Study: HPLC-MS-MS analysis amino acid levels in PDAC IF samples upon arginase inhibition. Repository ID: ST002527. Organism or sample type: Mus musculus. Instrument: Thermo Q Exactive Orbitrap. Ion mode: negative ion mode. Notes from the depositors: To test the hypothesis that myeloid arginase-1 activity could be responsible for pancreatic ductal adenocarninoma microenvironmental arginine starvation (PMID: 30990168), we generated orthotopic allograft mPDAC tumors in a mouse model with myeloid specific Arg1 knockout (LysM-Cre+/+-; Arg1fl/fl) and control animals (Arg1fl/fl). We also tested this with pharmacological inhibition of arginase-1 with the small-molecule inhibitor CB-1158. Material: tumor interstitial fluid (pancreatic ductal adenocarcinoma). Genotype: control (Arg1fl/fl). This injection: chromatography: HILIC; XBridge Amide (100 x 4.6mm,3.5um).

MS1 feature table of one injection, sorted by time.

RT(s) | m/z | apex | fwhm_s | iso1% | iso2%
496 | 326.0584 | 6.1e4 | 9 | - | -
496 | 304.0825 | 5.6e4 | 7 | - | -
498 | 102.0559 | 7.6e5 | 14 | - | -
498 | 242.0517 | 6.3e5 | 10 | - | -
498 | 218.0670 | 5.5e5 | 7 | - | -
498 | 347.0848 | 5.2e5 | 7 | - | -
498 | 116.9725 | 3.8e5 | 36 | - | -
498 | 315.0414 | 3.5e5 | 14 | - | -
498 | 359.1195 | 2.9e5 | 9 | - | -
498 | 207.0510 | 2.6e5 | 27 | - | -
498 | 366.1093 | 2.3e5 | 10 | - | -
498 | 89.0344 | 2.2e5 | 23 | - | -
498 | 95.0138 | 2.2e5 | 11 | - | -
498 | 321.0806 | 1.7e5 | 13 | - | -
498 | 300.0757 | 1.1e5 | 9 | - | -
498 | 88.0123 | 1.1e5 | 20 | - | -
498 | 283.0300 | 1.0e5 | 7 | - | -
498 | 266.0548 | 7.8e4 | 9 | - | -
498 | 152.9864 | 7.0e4 | 7 | - | -
498 | 431.1045 | 4.8e4 | 11 | - | -
498 | 140.0354 | 3.8e4 | 11 | - | -
499 | 125.0243 | 4.0e5 | 14 | - | -
499 | 337.0545 | 3.6e5 | 13 | 19 | -
499 | 120.0124 | 3.3e5 | 11 | - | -
499 | 89.1127 | 3.2e5 | 7 | - | -
499 | 215.0242 | 2.7e5 | 9 | - | -
499 | 200.0564 | 1.6e5 | 9 | - | -
499 | 156.0014 | 9.9e4 | 38 | - | -
499 | 187.1090 | 9.8e4 | 7 | - | -
499 | 238.0932 | 9.7e4 | 16 | - | -
499 | 107.0349 | 9.7e4 | 11 | - | -
499 | 202.0724 | 9.4e4 | 19 | - | -
499 | 286.0602 | 7.9e4 | 7 | - | -
499 | 140.9862 | 6.9e4 | 23 | - | -
499 | 116.9287 | 6.7e4 | 16 | - | -
499 | 94.9806 | 6.1e4 | 23 | - | -
499 | 130.9574 | 5.3e4 | 10 | - | -
499 | 145.0870 | 4.3e4 | 18 | - | -
499 | 146.0541 | 3.9e4 | 13 | - | -
501 | 127.0013 | 6.4e5 | 17 | - | -
501 | 297.0828 | 5.8e5 | 14 | 10 | -
501 | 383.1006 | 2.4e5 | 7 | - | -
501 | 221.0666 | 2.1e5 | 17 | - | -
501 | 124.0195 | 2.1e5 | 16 | - | -
501 | 197.0068 | 1.5e5 | 7 | - | -
501 | 195.3370 | 1.1e5 | 17 | - | -
501 | 212.9808 | 9.7e4 | 10 | - | -
501 | 223.9969 | 7.8e4 | 11 | - | -
501 | 134.9436 | 7.2e4 | 26 | - | -
501 | 207.0144 | 5.1e4 | 14 | - | -
502 | 308.0988 | 5.9e5 | 13 | 15 | -
502 | 375.1148 | 5.0e5 | 11 | - | -
502 | 363.0797 | 2.3e5 | 7 | - | -
502 | 195.0869 | 9.4e4 | 23 | - | -
502 | 198.0587 | 6.4e4 | 14 | - | -
502 | 195.0313 | 6.0e4 | 14 | - | -
502 | 112.9224 | 4.9e4 | 16 | - | -
504 | 117.0145 | 7.1e5 | 10 | - | -
504 | 194.9784 | 1.5e5 | 13 | - | -
504 | 390.2944 | 4.7e4 | 11 | - | -
505 | 117.0126 | 2.4e5 | 14 | - | -
505 | 143.0212 | 8.7e4 | 47 | - | -
505 | 149.9945 | 6.8e4 | 26 | - | -
506 | 89.0477 | 3.9e5 | 8 | - | -
506 | 177.0405 | 3.1e5 | 23 | - | -
506 | 387.0783 | 2.6e5 | 10 | 13 | -
506 | 391.1095 | 2.3e5 | 7 | - | -
506 | 257.0432 | 2.2e5 | 14 | - | -
506 | 199.0224 | 2.0e5 | 8 | - | -
506 | 134.8947 | 1.5e5 | 13 | - | -
506 | 160.9115 | 1.5e5 | 17 | - | -
506 | 158.9119 | 1.4e5 | 18 | - | -
506 | 288.0759 | 1.1e5 | 14 | - | -
506 | 116.4312 | 9.7e4 | 11 | - | -
506 | 384.0785 | 9.5e4 | 7 | - | -
506 | 117.6119 | 9.1e4 | 11 | - | -
506 | 257.0280 | 8.6e4 | 7 | - | -
506 | 435.1360 | 8.4e4 | 11 | - | -
506 | 73.0275 | 7.7e4 | 8 | - | -
506 | 293.0281 | 7.1e4 | 6 | - | -
506 | 413.0919 | 7.0e4 | 7 | - | -
506 | 369.0676 | 6.2e4 | 7 | - | -
506 | 174.9780 | 5.4e4 | 8 | - | -
506 | 200.0198 | 5.1e4 | 13 | - | -
506 | 100.0038 | 4.9e4 | 8 | - | -
506 | 193.7873 | 4.7e4 | 13 | - | -
506 | 166.9840 | 3.6e4 | 16 | - | -
506 | 85.0048 | 3.4e4 | 10 | - | -
508 | 173.0931 | 3.3e5 | 13 | - | -
508 | 117.2849 | 3.1e5 | 6 | - | -
508 | 89.0349 | 2.7e5 | 11 | - | -
508 | 116.7561 | 2.4e5 | 6 | - | -
508 | 89.0149 | 2.3e5 | 8 | - | -
508 | 89.2008 | 2.3e5 | 6 | - | -
508 | 88.0371 | 1.6e5 | 7 | - | -
508 | 132.8679 | 1.3e5 | 13 | - | -
508 | 88.9960 | 1.1e5 | 6 | - | -
508 | 231.0623 | 7.6e4 | 11 | - | -
508 | 89.0530 | 7.5e4 | 19 | - | -
508 | 134.8653 | 7.2e4 | 14 | - | -
508 | 190.0157 | 6.5e4 | 10 | - | -
508 | 127.8975 | 6.4e4 | 13 | - | -
508 | 64.9702 | 6.4e4 | 11 | - | -
508 | 241.0847 | 5.9e4 | 14 | - | -
508 | 156.0301 | 4.6e4 | 11 | - | -
508 | 335.0600 | 4.5e4 | 7 | - | -
508 | 73.0464 | 4.2e4 | 11 | - | -
508 | 143.0544 | 4.0e4 | 11 | - | -
509 | 309.0464 | 4.2e5 | 11 | 15 | -
509 | 63.9624 | 1.9e5 | 11 | - | -
509 | 125.9001 | 1.3e5 | 13 | - | -
509 | 143.0717 | 1.2e5 | 71 | - | -
509 | 268.1038 | 1.0e5 | 13 | - | -
509 | 116.4327 | 7.9e4 | 11 | - | -
509 | 117.6102 | 7.7e4 | 11 | - | -
509 | 126.0305 | 6.2e4 | 36 | - | -
509 | 88.6354 | 5.9e4 | 13 | - | -
509 | 429.1271 | 5.3e4 | 6 | - | -
509 | 227.2017 | 3.8e4 | 28 | - | -
511 | 117.1521 | 3.1e5 | 8 | - | -
511 | 116.8857 | 2.6e5 | 6 | - | -
511 | 291.0358 | 1.9e5 | 10 | - | -
511 | 117.0060 | 1.9e5 | 13 | - | -
511 | 194.7637 | 6.1e4 | 17 | - | -
511 | 190.0247 | 6.0e4 | 10 | - | -
511 | 228.0642 | 5.2e4 | 7 | - | -
511 | 357.1043 | 4.8e4 | 13 | - | -
511 | 195.0224 | 4.8e4 | 13 | - | -
511 | 91.0506 | 4.1e4 | 18 | - | -
512 | 186.0175 | 4.1e5 | 11 | - | -
512 | 117.0331 | 2.2e5 | 7 | - | -
512 | 135.0451 | 2.0e5 | 78 | - | -
512 | 88.0501 | 1.7e5 | 13 | - | -
512 | 88.0334 | 8.1e4 | 10 | - | -
512 | 180.0878 | 7.0e4 | 28 | - | -
512 | 104.0353 | 5.9e4 | 21 | - | -
512 | 167.8776 | 5.2e4 | 7 | - | -
512 | 88.4263 | 4.3e4 | 11 | - | -
512 | 357.0828 | 3.5e4 | 9 | - | -
513 | 170.0435 | 5.2e5 | 11 | - | -
513 | 212.0653 | 5.1e5 | 11 | - | -
513 | 228.0393 | 4.4e5 | 11 | - | -
513 | 291.1673 | 3.5e5 | 9 | - | -
513 | 283.1135 | 2.2e5 | 7 | - | -
513 | 96.9696 | 1.5e5 | 9 | - | -
513 | 365.1358 | 1.5e5 | 11 | - | -
513 | 196.0746 | 1.5e5 | 11 | - | -
513 | 206.1033 | 1.4e5 | 11 | - | -
513 | 114.0196 | 1.4e5 | 14 | - | -
513 | 188.0207 | 1.4e5 | 7 | - | -
513 | 184.0284 | 1.2e5 | 9 | - | -
513 | 112.0405 | 1.2e5 | 113 | - | -
513 | 249.1455 | 1.1e5 | 7 | - | -
513 | 257.0657 | 1.0e5 | 7 | - | -
513 | 91.0442 | 1.0e5 | 13 | - | -
513 | 241.0917 | 8.6e4 | 10 | - | -
513 | 250.1295 | 6.3e4 | 10 | - | -
513 | 166.0145 | 6.0e4 | 10 | - | -
513 | 288.1201 | 5.6e4 | 11 | - | -
513 | 94.0518 | 3.9e4 | 6 | - | -
513 | 87.6569 | 3.9e4 | 10 | - | -
515 | 89.0219 | 6.3e5 | 16 | - | -
515 | 261.1316 | 6.1e5 | 9 | - | -
515 | 298.1145 | 3.7e5 | 6 | - | -
515 | 166.0390 | 3.0e5 | 10 | - | -
515 | 299.0876 | 2.3e5 | 7 | - | -
515 | 131.0592 | 1.9e5 | 11 | - | -
515 | 310.1257 | 1.3e5 | 11 | - | -
515 | 253.0567 | 1.3e5 | 7 | - | -
515 | 160.0253 | 1.3e5 | 6 | - | -
515 | 122.0248 | 1.1e5 | 48 | - | -
515 | 297.1085 | 1.0e5 | 7 | - | -
515 | 392.2016 | 9.4e4 | 7 | - | -
515 | 253.0500 | 8.2e4 | 10 | - | -
515 | 282.2520 | 7.0e4 | 79 | - | -
515 | 203.9948 | 6.7e4 | 9 | - | -
515 | 271.1022 | 6.7e4 | 6 | - | -
515 | 243.0622 | 5.4e4 | 11 | - | -
515 | 198.0717 | 4.1e4 | 9 | - | -
516 | 126.0033 | 1.0e5 | 6 | - | -
516 | 88.0450 | 9.9e4 | 17 | - | -
516 | 168.0359 | 9.8e4 | 9 | - | -
516 | 321.0494 | 8.2e4 | 20 | - | -
516 | 220.0939 | 7.4e4 | 10 | - | -
516 | 279.1561 | 6.4e4 | 7 | - | -
518 | 133.0551 | 5.7e5 | 7 | - | -
518 | 133.1753 | 4.4e5 | 11 | - | -
518 | 89.0372 | 2.4e5 | 11 | - | -
518 | 89.1128 | 2.4e5 | 7 | - | -
518 | 133.0305 | 2.4e5 | 6 | - | -
518 | 88.1274 | 2.1e5 | 11 | - | -
518 | 88.0178 | 1.9e5 | 13 | - | -
518 | 122.0645 | 1.2e5 | 11 | - | -
518 | 249.1204 | 1.2e5 | 7 | - | -
518 | 87.9535 | 1.2e5 | 11 | - | -
518 | 75.0130 | 1.1e5 | 9 | - | -
518 | 87.9550 | 8.0e4 | 9 | - | -
518 | 89.0066 | 5.1e4 | 14 | - | -
519 | 306.0766 | 6.3e5 | 11 | - | -
519 | 132.9718 | 5.2e5 | 6 | - | -
519 | 72.9932 | 5.1e5 | 7 | - | -
519 | 345.1438 | 5.1e5 | 10 | - | -
519 | 122.0582 | 4.5e5 | 14 | - | -
519 | 72.0092 | 2.9e5 | 14 | - | -
519 | 132.8524 | 2.7e5 | 17 | - | -
519 | 89.0374 | 2.6e5 | 11 | - | -
519 | 200.0540 | 1.5e5 | 9 | - | -
519 | 133.0009 | 1.5e5 | 19 | - | -
519 | 132.8549 | 1.4e5 | 17 | - | -
519 | 88.0466 | 1.0e5 | 7 | - | -
519 | 216.0280 | 7.8e4 | 13 | - | -
519 | 89.0530 | 6.7e4 | 13 | - | -
519 | 289.0174 | 5.2e4 | 7 | - | -
521 | 346.1276 | 7.7e5 | 13 | 10 | -
521 | 380.1648 | 3.9e5 | 10 | - | -
521 | 414.0944 | 2.5e5 | 10 | - | -
521 | 398.1203 | 2.0e5 | 11 | - | -
521 | 452.1542 | 8.9e4 | 11 | - | -
521 | 168.0431 | 8.8e4 | 10 | - | -
521 | 299.1015 | 7.7e4 | 11 | - | -
521 | 144.0455 | 6.8e4 | 54 | - | -
522 | 133.0210 | 7.8e5 | 20 | - | -
522 | 133.0571 | 5.0e5 | 16 | - | -
522 | 132.6936 | 4.1e5 | 6 | - | -
522 | 118.0466 | 2.1e5 | 11 | - | -
522 | 132.9948 | 1.6e5 | 9 | - | -
522 | 114.9997 | 9.5e4 | 20 | - | -
522 | 118.0170 | 8.6e4 | 11 | - | -
522 | 125.0657 | 8.1e4 | 11 | - | -
522 | 131.0236 | 7.5e4 | 13 | - | -
522 | 100.0404 | 6.8e4 | 64 | - | -
523 | 164.0387 | 3.9e5 | 11 | - | -
523 | 135.0312 | 3.0e5 | 18 | - | -
523 | 146.0247 | 2.6e5 | 7 | - | -
523 | 390.1173 | 2.5e5 | 10 | - | -
523 | 133.7314 | 2.3e5 | 21 | - | -
523 | 132.3015 | 2.3e5 | 10 | - | -
523 | 267.0720 | 1.7e5 | 13 | - | -
523 | 441.1049 | 1.5e5 | 10 | - | -
523 | 119.0482 | 9.1e4 | 11 | - | -
523 | 79.0312 | 7.0e4 | 10 | - | -
525 | 275.0214 | 6.5e5 | 11 | 8 | -
525 | 331.1278 | 5.2e5 | 9 | - | -
525 | 294.0693 | 4.7e5 | 13 | - | -
525 | 315.0811 | 4.5e5 | 9 | 12 | -
525 | 409.1628 | 3.8e5 | 9 | - | -
525 | 228.0490 | 3.7e5 | 11 | - | -
525 | 168.0278 | 3.6e5 | 11 | - | -
525 | 170.0526 | 3.6e5 | 13 | - | -
525 | 281.2486 | 2.8e5 | 104 | - | -
525 | 279.2329 | 2.4e5 | 115 | - | -
525 | 184.0018 | 2.3e5 | 10 | - | -
525 | 274.0249 | 2.0e5 | 9 | - | -
525 | 91.0303 | 1.7e5 | 59 | - | -
525 | 425.1312 | 1.4e5 | 9 | - | -
525 | 329.0727 | 1.2e5 | 11 | - | -
525 | 129.0324 | 8.4e4 | 19 | - | -
525 | 316.2677 | 6.1e4 | 10 | - | -
525 | 189.0881 | 6.1e4 | 11 | - | -
525 | 78.9583 | 5.7e4 | 13 | - | -
526 | 147.0431 | 7.8e5 | 11 | - | -
526 | 116.0465 | 4.3e5 | 13 | - | -
526 | 244.0228 | 2.0e5 | 11 | - | -
526 | 82.0302 | 9.7e4 | 27 | - | -
526 | 204.0042 | 5.6e4 | 7 | - | -
528 | 133.0060 | 4.2e5 | 17 | - | -
528 | 151.0563 | 4.0e5 | 10 | - | -
528 | 134.0492 | 3.6e5 | 9 | - | -
528 | 331.0552 | 3.5e5 | 10 | - | -
528 | 293.0991 | 2.3e5 | 7 | - | -
528 | 107.0665 | 1.8e5 | 10 | - | -
528 | 135.0210 | 1.2e5 | 23 | - | -
528 | 145.6779 | 1.2e5 | 10 | - | -
528 | 75.0220 | 1.1e5 | 19 | - | -
528 | 231.0314 | 5.3e4 | 16 | - | -
528 | 72.0173 | 5.2e4 | 24 | - | -
528 | 112.9226 | 4.7e4 | 17 | - | -
529 | 471.1515 | 4.3e5 | 7 | - | -
529 | 308.9922 | 3.4e5 | 10 | - | -
529 | 132.0241 | 3.4e5 | 10 | - | -
529 | 145.9997 | 3.4e5 | 9 | - | -
529 | 133.0044 | 2.9e5 | 17 | - | -
529 | 337.0583 | 1.8e5 | 13 | - | -
529 | 314.0970 | 1.1e5 | 6 | - | -
529 | 330.0714 | 1.1e5 | 7 | - | -
529 | 159.0106 | 6.9e4 | 20 | - | -
529 | 171.0776 | 6.3e4 | 28 | - | -
529 | 113.0488 | 5.5e4 | 18 | - | -
529 | 121.0316 | 5.4e4 | 14 | - | -
531 | 175.0360 | 5.8e5 | 10 | - | -
531 | 133.0263 | 3.0e5 | 13 | - | -
531 | 361.1021 | 2.4e5 | 10 | - | -
531 | 156.0278 | 1.7e5 | 13 | - | -
531 | 132.0125 | 1.3e5 | 10 | - | -
531 | 301.0652 | 1.2e5 | 7 | - | -
531 | 88.0043 | 1.2e5 | 40 | - | -
531 | 272.0540 | 1.1e5 | 10 | - | -
531 | 192.0231 | 7.3e4 | 11 | - | -
531 | 60.0200 | 6.2e4 | 16 | - | -
531 | 133.7332 | 6.1e4 | 19 | - | -
532 | 209.0303 | 4.6e5 | 11 | - | -
532 | 125.0356 | 4.6e5 | 14 | - | -
532 | 146.0584 | 4.1e5 | 14 | - | -
532 | 136.0372 | 3.2e5 | 10 | - | -
532 | 227.0648 | 2.9e5 | 11 | - | -
532 | 133.3346 | 2.5e5 | 10 | - | -
532 | 110.9853 | 2.5e5 | 14 | - | -
532 | 291.1312 | 2.2e5 | 8 | - | -
532 | 317.0394 | 1.7e5 | 9 | - | -
532 | 132.3480 | 1.0e5 | 8 | - | -
532 | 369.0682 | 8.8e4 | 7 | - | -
532 | 84.0459 | 7.2e4 | 13 | - | -
532 | 152.9958 | 6.9e4 | 23 | - | -
533 | 429.1050 | 4.3e5 | 7 | - | -
533 | 347.0865 | 2.6e5 | 8 | - | -
533 | 360.1180 | 2.6e5 | 7 | - | -
533 | 236.9880 | 1.9e5 | 10 | - | -
533 | 132.3032 | 1.6e5 | 9 | - | -
533 | 316.0554 | 1.6e5 | 8 | - | -
533 | 140.0119 | 1.5e5 | 13 | - | -
533 | 302.5333 | 1.3e5 | 8 | - | -
533 | 264.9658 | 1.2e5 | 7 | - | -
533 | 136.0435 | 1.0e5 | 10 | - | -
533 | 78.9584 | 1.0e5 | 19 | - | -
533 | 134.8947 | 9.0e4 | 7 | - | -
533 | 279.0351 | 6.6e4 | 14 | - | -
533 | 118.9987 | 6.4e4 | 11 | - | -
533 | 101.0720 | 6.1e4 | 7 | - | -
533 | 104.0432 | 5.8e4 | 13 | - | -
533 | 97.0407 | 5.5e4 | 20 | - | -
533 | 94.9906 | 3.4e4 | 24 | - | -
535 | 88.9883 | 4.3e5 | 10 | - | -
535 | 284.2676 | 2.9e5 | 110 | - | -
535 | 385.0424 | 2.2e5 | 8 | - | -
535 | 304.0441 | 1.4e5 | 7 | - | -
535 | 303.0235 | 1.2e5 | 7 | - | -
535 | 296.0518 | 1.2e5 | 10 | - | -
535 | 329.0872 | 1.1e5 | 10 | - | -
535 | 215.0458 | 9.5e4 | 10 | - | -
535 | 139.0448 | 9.0e4 | 11 | - | -
535 | 181.0386 | 8.7e4 | 10 | - | -
535 | 123.0202 | 6.9e4 | 14 | - | -
535 | 119.0249 | 3.7e4 | 23 | - | -
536 | 165.0193 | 3.8e5 | 13 | - | -
536 | 145.0146 | 2.8e5 | 11 | - | -
536 | 386.0626 | 2.2e5 | 7 | - | -
536 | 289.0678 | 1.4e5 | 10 | - | -
536 | 158.9119 | 1.3e5 | 23 | - | -
536 | 312.1428 | 1.3e5 | 6 | - | -
536 | 398.0742 | 1.0e5 | 7 | - | -
536 | 467.0604 | 8.4e4 | 6 | - | -
536 | 157.0506 | 7.6e4 | 17 | - | -
538 | 394.1616 | 4.1e5 | 9 | - | -
538 | 175.0249 | 3.4e5 | 10 | - | -
538 | 89.0025 | 2.7e5 | 26 | - | -
538 | 230.0071 | 1.2e5 | 16 | - | -
538 | 189.0405 | 8.1e4 | 11 | - | -
538 | 228.9936 | 6.1e4 | 10 | - | -
538 | 98.9666 | 5.8e4 | 7 | - | -
538 | 94.9807 | 5.5e4 | 11 | - | -
538 | 132.0667 | 5.2e4 | 14 | - | -
538 | 157.0869 | 4.4e4 | 17 | - | -
538 | 143.0543 | 4.3e4 | 14 | - | -
539 | 61.9882 | 5.6e5 | 14 | - | -
539 | 238.8917 | 3.8e5 | 9 | - | -
539 | 215.0819 | 3.6e5 | 7 | - | -
539 | 325.1745 | 3.3e5 | 9 | - | -
539 | 78.9593 | 2.5e5 | 10 | - | -
539 | 226.9963 | 2.5e5 | 9 | - | -
539 | 351.1193 | 1.7e5 | 9 | - | -
539 | 363.1306 | 1.1e5 | 9 | - | -
539 | 208.9858 | 1.1e5 | 13 | - | -
539 | 227.1035 | 1.0e5 | 11 | - | -
539 | 248.9733 | 6.4e4 | 13 | - | -
539 | 130.0227 | 6.0e4 | 9 | - | -
539 | 176.0567 | 6.0e4 | 10 | - | -
539 | 191.0562 | 5.8e4 | 26 | - | -
539 | 167.8777 | 5.6e4 | 9 | - | -
539 | 116.0255 | 4.4e4 | 20 | - | -
539 | 88.0123 | 4.3e4 | 17 | - | -
539 | 156.0050 | 4.3e4 | 10 | - | -
541 | 135.0960 | 5.8e5 | 10 | - | -
541 | 114.0197 | 4.8e5 | 17 | - | -
541 | 89.0218 | 4.7e5 | 17 | - | -
541 | 243.0388 | 4.6e5 | 17 | - | -
541 | 180.1024 | 4.5e5 | 9 | - | -
541 | 312.0257 | 3.6e5 | 10 | - | -
541 | 377.0858 | 3.0e5 | 7 | - | -
541 | 343.1863 | 2.9e5 | 6 | - | -
541 | 107.0390 | 2.7e5 | 7 | - | -
541 | 135.0314 | 2.6e5 | 19 | - | -
541 | 155.0594 | 2.5e5 | 7 | - | -
541 | 134.0472 | 2.4e5 | 27 | - | -
541 | 284.1477 | 1.8e5 | 6 | - | -
541 | 354.2012 | 1.7e5 | 6 | - | -
541 | 217.0788 | 1.6e5 | 6 | - | -
541 | 137.0966 | 1.5e5 | 9 | - | -
541 | 349.1149 | 1.3e5 | 6 | - | -
541 | 203.0675 | 1.3e5 | 11 | - | -
541 | 311.1591 | 1.2e5 | 6 | - | -
